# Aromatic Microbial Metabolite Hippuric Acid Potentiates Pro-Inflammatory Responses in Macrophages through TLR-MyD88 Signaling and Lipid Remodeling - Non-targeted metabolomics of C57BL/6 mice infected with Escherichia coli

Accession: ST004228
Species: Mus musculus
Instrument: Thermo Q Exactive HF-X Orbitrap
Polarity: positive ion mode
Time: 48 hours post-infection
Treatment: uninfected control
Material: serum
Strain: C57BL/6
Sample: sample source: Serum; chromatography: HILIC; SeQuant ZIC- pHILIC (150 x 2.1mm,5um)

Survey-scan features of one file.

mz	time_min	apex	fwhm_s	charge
169.1228	2.49	3.2e5	32	-
478.3215	2.49	2.7e5	11	-
256.8511	2.51	4.0e5	36	-
221.6720	2.55	6.4e5	30	-
399.2514	2.55	5.2e5	140	-
131.0495	2.55	3.7e5	16	-
303.2002	2.55	3.7e5	20	-
365.2078	2.55	2.8e5	39	-
114.0917	2.57	5.4e6	8	-
704.5796	2.57	4.5e5	31	-
243.1022	2.57	4.0e5	46	-
441.3330	2.57	3.2e5	18	-
74.0603	2.57	3.1e5	27	-
121.0651	2.57	2.9e5	36	-
272.1862	2.58	1.0e6	27	-
105.0702	2.58	4.5e5	53	-
512.3627	2.58	3.0e5	29	-
225.1491	2.58	2.7e5	36	-
135.1019	2.60	6.5e6	17	-
246.2069	2.60	4.2e6	27	1
295.1962	2.60	5.5e5	8	-
139.1121	2.60	4.8e5	18	-
151.1122	2.60	3.7e5	63	-
332.1862	2.60	3.2e5	147	-
251.2012	2.60	2.5e5	9	-
221.1704	2.64	2.1e6	27	-
480.3096	2.64	1.0e6	27	-
192.0694	2.64	7.7e5	19	-
548.3620	2.64	5.9e5	8	-
344.2287	2.64	5.1e5	27	-
242.1757	2.64	4.4e5	13	-
361.2743	2.64	4.2e5	31	-
520.3706	2.64	3.9e5	13	-
496.3872	2.64	3.0e5	15	-
92.0578	2.64	3.0e5	26	-
104.0709	2.66	4.3e6	11	-
478.3296	2.66	8.8e5	8	-
133.0863	2.66	7.2e5	139	-
496.2538	2.66	5.0e5	35	-
267.1725	2.66	4.1e5	28	-
222.0589	2.66	3.4e5	36	-
520.2450	2.66	3.3e5	15	-
504.3098	2.66	2.6e5	7	-
442.2905	2.66	2.5e5	26	-
114.0917	2.68	5.2e6	16	-
239.1493	2.68	2.1e6	149	-
122.0968	2.68	6.3e5	18	-
455.2966	2.68	3.4e5	30	-
502.2938	2.70	3.1e6	35	-
175.0871	2.70	1.6e6	17	-
248.2225	2.70	6.3e5	16	-
283.1756	2.70	5.9e5	29	-
384.7728	2.70	4.4e5	26	-
180.1599	2.70	4.0e5	27	-
400.2449	2.70	4.0e5	19	-
147.0557	2.70	3.7e5	145	-
420.2600	2.70	3.1e5	30	-
257.1854	2.70	2.7e5	9	-
149.1177	2.72	1.6e6	146	-
166.1443	2.72	9.5e5	25	-
599.3913	2.72	2.6e5	23	-
212.1498	2.73	2.4e6	39	1
83.0606	2.73	2.0e6	21	-
302.1968	2.73	1.9e6	46	-
524.3952	2.73	5.6e5	25	-
143.0819	2.73	5.4e5	38	-
398.3273	2.73	4.9e5	27	-
211.1083	2.73	3.7e5	18	-
346.2229	2.73	3.0e5	10	-
55.1482	2.75	6.1e6	30	-
57.8150	2.75	3.8e6	25	-
526.2939	2.75	3.2e6	27	1
124.0850	2.75	2.4e6	49	-
55.2599	2.75	1.6e6	46	-
508.3409	2.75	1.3e6	46	-
520.3181	2.75	1.3e6	28	-
58.0390	2.75	1.3e6	28	-
370.2959	2.75	1.1e6	23	1
503.2971	2.75	9.4e5	19	-
124.3344	2.75	8.5e5	35	-
136.1125	2.75	8.1e5	7	-
527.3808	2.75	7.1e5	25	-
571.3601	2.75	6.1e5	35	-
130.5889	2.75	6.0e5	51	-
496.3750	2.75	5.7e5	35	-
130.3344	2.75	5.6e5	50	-
124.0873	2.75	5.3e5	11	-
496.2496	2.75	5.0e5	15	-
117.0913	2.75	4.9e5	22	-
424.3429	2.75	4.9e5	23	-
536.3722	2.75	4.8e5	29	-
481.3130	2.75	3.6e5	16	-
707.4288	2.75	3.4e5	16	-
522.3479	2.77	6.4e6	17	1
57.8147	2.77	5.7e6	30	-
482.3252	2.77	3.0e6	32	1
468.3095	2.77	2.9e6	18	1
478.2939	2.77	2.3e6	28	1
55.2594	2.77	2.3e6	42	-
130.0867	2.77	2.2e6	66	-
482.3616	2.77	2.1e6	28	1
496.3623	2.77	2.0e6	44	1
520.3227	2.77	1.3e6	19	-
508.3772	2.77	1.3e6	28	-
256.1760	2.77	1.3e6	56	-
540.3673	2.77	9.3e5	9	-
342.2646	2.77	9.0e5	7	-
344.2801	2.77	8.1e5	6	-
502.3297	2.77	7.4e5	10	-
480.3459	2.77	6.9e5	22	-
560.3361	2.77	6.4e5	12	-
584.3360	2.77	6.0e5	16	-
181.0613	2.77	5.6e5	10	-
536.3361	2.77	5.3e5	6	-
368.2801	2.77	4.6e5	15	-
130.3359	2.77	4.4e5	27	-
58.1500	2.77	4.2e5	23	-
496.4052	2.77	4.0e5	7	-
75.3324	2.77	4.0e5	11	-
506.3603	2.77	3.8e5	19	-
547.3490	2.77	3.6e5	16	-
478.3222	2.77	3.5e5	13	-
485.3596	2.77	2.9e5	31	-
50.5448	2.79	5.2e6	6	-
150.0588	2.79	4.5e6	4	-
124.0858	2.79	4.1e6	4	-
512.3359	2.79	3.0e6	7	1
203.1785	2.79	2.8e6	6	-
316.2489	2.79	1.8e6	4	-
167.1071	2.79	1.7e6	6	-
310.1783	2.79	1.2e6	4	-
251.0487	2.79	1.2e6	6	-
386.2905	2.79	1.1e6	6	-
229.1551	2.79	1.1e6	4	-
124.0527	2.79	9.9e5	6	-
328.2488	2.79	9.4e5	6	-
50.7953	2.79	9.0e5	6	-
185.0829	2.79	8.7e5	7	-
148.0608	2.79	8.1e5	6	-
196.0644	2.79	7.8e5	4	-
80.0497	2.79	6.8e5	9	-
146.1180	2.79	6.7e5	6	-
223.1698	2.79	6.5e5	15	-
50.7956	2.79	6.1e5	7	-
85.0650	2.79	6.0e5	7	-
228.1236	2.79	5.5e5	8	-
149.0965	2.79	5.2e5	6	-
496.4293	2.79	5.1e5	20	-
246.1877	2.79	5.0e5	13	-
510.3931	2.79	4.9e5	8	-
183.1133	2.79	4.6e5	10	-
427.3619	2.79	4.5e5	12	-
184.0705	2.79	3.6e5	18	-
127.1121	2.79	3.4e5	8	-
240.1528	2.79	3.1e5	25	-
235.1699	2.79	3.0e5	31	-
479.3320	2.79	2.9e5	21	-
300.1994	2.81	5.0e6	4	-
190.0504	2.81	4.9e6	4	-
201.1029	2.81	4.5e6	4	1
147.0768	2.81	4.4e6	6	-
373.2744	2.81	4.1e6	6	1
288.2174	2.81	3.5e6	4	-
302.2153	2.81	3.4e6	4	-
177.0663	2.81	3.2e6	3	-
251.1284	2.81	2.8e6	4	-
86.0603	2.81	2.5e6	4	-
314.2331	2.81	2.4e6	4	-
146.0816	2.81	2.2e6	4	-
172.0973	2.81	2.0e6	6	-
84.0811	2.81	2.0e6	7	-
118.0654	2.81	1.6e6	6	-
178.0538	2.81	1.1e6	3	-
232.1185	2.81	1.1e6	8	-
127.0394	2.81	9.2e5	4	-
146.0605	2.81	9.2e5	4	-
312.2173	2.81	8.5e5	4	-
108.0447	2.81	7.8e5	8	-
358.2594	2.81	7.8e5	3	-
170.1180	2.81	7.6e5	3	-
360.2752	2.81	7.2e5	3	-
195.1386	2.81	6.5e5	7	-
86.0967	2.81	6.4e5	41	-
203.1284	2.81	4.5e5	6	-
198.1130	2.81	4.2e5	12	-
165.0915	2.81	3.8e5	8	-
94.0654	2.81	3.1e5	17	-
284.2953	2.81	2.7e5	18	-
140.0111	2.81	2.6e5	18	-
274.1840	2.83	6.5e6	4	-
190.0868	2.83	5.1e6	4	-
188.0711	2.83	4.7e6	4	-
130.0655	2.83	4.2e6	4	-
209.1178	2.83	4.0e6	4	1
231.1345	2.83	3.7e6	4	-
159.0922	2.83	3.5e6	4	-
168.0660	2.83	3.0e6	4	-
248.0705	2.83	2.9e6	6	-
462.1977	2.83	2.6e6	4	-
243.1077	2.83	2.3e6	3	-
151.0870	2.83	2.2e6	6	-
231.0440	2.83	2.1e6	6	-
144.0660	2.83	2.1e6	4	-
204.1235	2.83	2.0e6	8	-
205.0977	2.83	1.7e6	4	-
229.0978	2.83	1.6e6	4	-
152.0710	2.83	1.6e6	6	-
106.0655	2.83	1.1e6	6	-
277.1189	2.83	9.9e5	4	-
286.2018	2.83	9.7e5	6	-
130.0503	2.83	9.6e5	6	-
298.0975	2.83	8.5e5	4	-
150.0554	2.83	7.1e5	8	-
231.0728	2.83	7.0e5	7	-
81.0701	2.83	5.4e5	8	-
133.1016	2.83	4.1e5	35	-
330.2281	2.83	3.8e5	6	-
265.1804	2.83	3.0e5	38	-
243.0982	2.85	2.5e6	4	-
125.0713	2.85	2.4e6	6	-
154.0979	2.85	2.1e6	6	-
177.0875	2.85	1.4e6	4	-
159.0768	2.85	1.1e6	7	-
122.0604	2.85	7.5e5	9	-
99.0444	2.85	7.2e5	9	-
279.1347	2.85	5.1e5	9	-
196.0432	2.85	3.9e5	6	-
116.0709	2.86	5.0e6	7	-
530.2944	2.86	1.7e6	8	1
332.2436	2.86	9.2e5	7	-
226.1443	2.86	6.1e5	8	-
271.0751	2.86	6.1e5	7	-
174.0765	2.86	4.4e5	6	-
167.0742	2.86	3.4e5	9	-
126.0666	2.86	3.0e5	11	-
169.0612	2.88	5.5e6	9	1
195.0770	2.88	1.0e6	6	-
120.0447	2.88	9.0e5	4	-
263.1032	2.88	6.3e5	7	-
231.1419	2.88	5.6e5	9	-
98.0604	2.88	4.3e5	10	-
213.0937	2.88	2.9e5	33	-
181.1228	2.88	2.8e5	52	-
153.1278	2.88	2.8e5	9	-
158.0816	2.90	1.9e6	10	-
248.1684	2.90	1.5e6	9	-
109.0321	2.90	1.2e6	8	-
158.1544	2.90	9.4e5	119	-
222.0800	2.90	4.2e5	6	-
140.0710	2.90	4.2e5	8	-
261.1452	2.90	2.7e5	7	-
496.3687	2.92	5.7e5	22	-
245.0926	2.92	5.1e5	6	-
170.0606	2.92	3.8e5	6	-
120.0812	2.92	3.3e5	26	-
114.0917	2.94	5.4e6	3	-
171.1133	2.94	4.4e6	12	-
140.0822	2.94	5.1e5	7	-
143.1071	2.94	4.3e5	66	-
88.0396	2.94	3.2e5	13	-
297.1451	2.96	1.5e6	12	-
304.2488	2.96	8.2e5	169	-
245.1138	2.96	3.6e5	8	-
277.1036	2.96	2.7e5	6	-
362.2462	2.96	2.6e5	11	-
366.1684	2.96	2.6e5	7	-
233.0927	2.98	4.8e6	8	1
380.2568	2.98	2.7e6	17	1
250.0941	2.98	1.4e6	9	1
267.1725	2.98	3.8e5	13	-
382.1503	2.98	3.5e5	12	-
206.0817	2.99	2.9e6	10	1
264.2691	2.99	7.1e5	18	-
523.3508	2.99	6.8e5	15	-
374.2544	2.99	2.8e5	7	-
330.1706	3.01	3.9e5	13	-
142.0867	3.03	6.3e6	6	1
100.0760	3.03	1.5e6	19	-
151.0619	3.03	7.6e5	8	-
378.2411	3.03	5.5e5	17	-
180.1599	3.03	3.3e5	119	-
55.1484	3.05	3.2e6	15	-
436.1611	3.05	7.1e5	10	-
258.1706	3.05	4.1e5	17	-
574.3184	3.05	3.8e5	48	-
182.0487	3.05	3.0e5	18	-
496.3747	3.05	2.7e5	9	-
496.4316	3.05	2.6e5	12	-
55.1482	3.07	4.3e6	22	-
217.1189	3.07	2.7e6	10	-
102.0553	3.07	8.0e5	11	-
302.1240	3.07	7.5e5	8	-
212.1031	3.09	2.3e6	10	1
171.1133	3.11	5.2e6	9	-
192.0661	3.11	3.1e6	11	1
146.0605	3.11	2.3e6	10	1
155.0819	3.11	3.3e5	12	-
112.0760	3.11	2.8e5	16	-
174.0555	3.11	2.7e5	12	-
382.2725	3.13	5.0e5	38	1
707.4287	3.13	2.6e5	20	-
304.2125	3.16	5.9e5	12	-
75.0556	3.16	4.4e5	40	-
132.0659	3.18	3.2e6	9	1
176.0381	3.20	5.5e5	15	-
168.0693	3.20	3.7e5	91	-
194.0820	3.22	5.2e6	12	-
132.0660	3.24	2.9e6	12	-
90.0553	3.24	9.5e5	25	-
325.3584	3.24	3.8e5	12	-
113.0713	3.24	2.9e5	20	-
337.1499	3.24	2.6e5	10	-
91.0545	3.26	2.2e6	8	1
224.0923	3.26	1.8e6	17	1
212.0898	3.26	4.7e5	30	-
246.1706	3.28	6.3e6	18	1
222.1226	3.28	6.4e5	19	-
182.0818	3.28	4.0e5	12	-
280.2641	3.28	3.0e5	38	-
99.0444	3.29	8.8e5	12	-
81.0338	3.29	7.2e5	12	-
220.1119	3.29	5.4e5	8	-
196.0809	3.29	3.8e5	95	-
152.1286	3.31	2.7e6	85	-
117.0550	3.31	7.3e5	11	-
136.0761	3.31	6.9e5	15	-
229.0825	3.31	6.2e5	11	-
212.0907	3.31	5.4e5	6	-
114.0917	3.33	6.2e6	66	-
113.0349	3.33	3.9e6	13	1
202.1080	3.33	2.5e6	20	-
323.1819	3.33	5.5e5	15	-
74.0603	3.33	3.7e5	70	-
332.1518	3.33	3.6e5	12	-
257.1501	3.33	2.8e5	113	-
203.1032	3.33	2.6e5	18	-
73.0650	3.35	1.2e6	146	-
137.0462	3.35	8.1e5	13	-
55.0288	3.35	6.1e5	20	-
55.0292	3.35	5.0e5	19	-
53.0235	3.35	4.3e5	111	-
324.0924	3.35	3.7e5	19	-
126.0224	3.35	3.5e5	13	-
153.0585	3.35	2.7e5	22	-
242.1005	3.37	1.1e6	18	-
191.1113	3.37	3.1e5	116	-
240.0720	3.37	3.1e5	17	-
99.0556	3.37	2.7e5	71	-
186.0862	3.39	4.6e6	12	-
168.0330	3.39	3.7e5	15	-
171.1133	3.41	5.8e6	18	-
134.0604	3.41	3.7e6	9	-
246.1150	3.41	7.3e5	19	-
199.1698	3.41	5.6e5	121	-
53.0231	3.41	5.5e5	109	-
280.1550	3.41	5.1e5	17	-
203.1110	3.41	3.8e5	24	-
185.1178	3.41	2.6e5	29	-
184.0974	3.42	1.0e6	24	-
220.1370	3.42	6.4e5	24	-
212.0905	3.42	4.4e5	34	-
400.2450	3.42	3.0e5	112	-
154.1231	3.42	2.6e5	27	-
88.0760	3.44	3.3e6	24	-
190.1079	3.44	2.8e6	120	-
91.0545	3.44	2.1e6	49	-
61.0400	3.44	1.6e6	31	-
163.1333	3.44	7.8e5	150	-
213.0953	3.44	3.9e5	26	-
286.1039	3.48	8.8e5	13	-
112.0509	3.48	6.3e5	11	-
318.1361	3.48	5.4e5	22	-
154.0616	3.50	8.7e5	13	-
251.0473	3.52	3.5e5	77	-
244.1550	3.54	2.7e5	31	-
240.1025	3.56	1.4e6	17	1
134.0604	3.57	3.0e6	21	-
171.0769	3.57	1.1e6	27	-
193.1341	3.57	6.2e5	148	-
283.1043	3.57	4.3e5	18	-
140.0346	3.57	2.9e5	20	-
151.0619	3.59	8.9e5	16	-
150.1130	3.59	7.5e5	22	-
168.1236	3.63	6.2e6	10	-
141.1139	3.63	4.7e6	30	-
104.1073	3.63	4.3e6	36	-
217.1076	3.65	2.8e6	171	-
160.1337	3.65	9.6e5	40	-
176.0711	3.65	9.6e5	11	-
241.0937	3.65	2.8e5	12	-
313.1763	3.67	6.7e5	130	1
383.2183	3.67	3.3e5	98	-
312.1308	3.67	3.3e5	16	-
240.1428	3.69	9.1e5	127	-
146.9808	3.72	4.7e5	128	-
232.1495	3.74	3.8e5	15	-
234.1588	3.74	3.0e5	21	-
365.2078	3.74	3.0e5	109	-
162.0765	3.76	2.0e6	17	1
420.3196	3.76	4.1e5	146	-
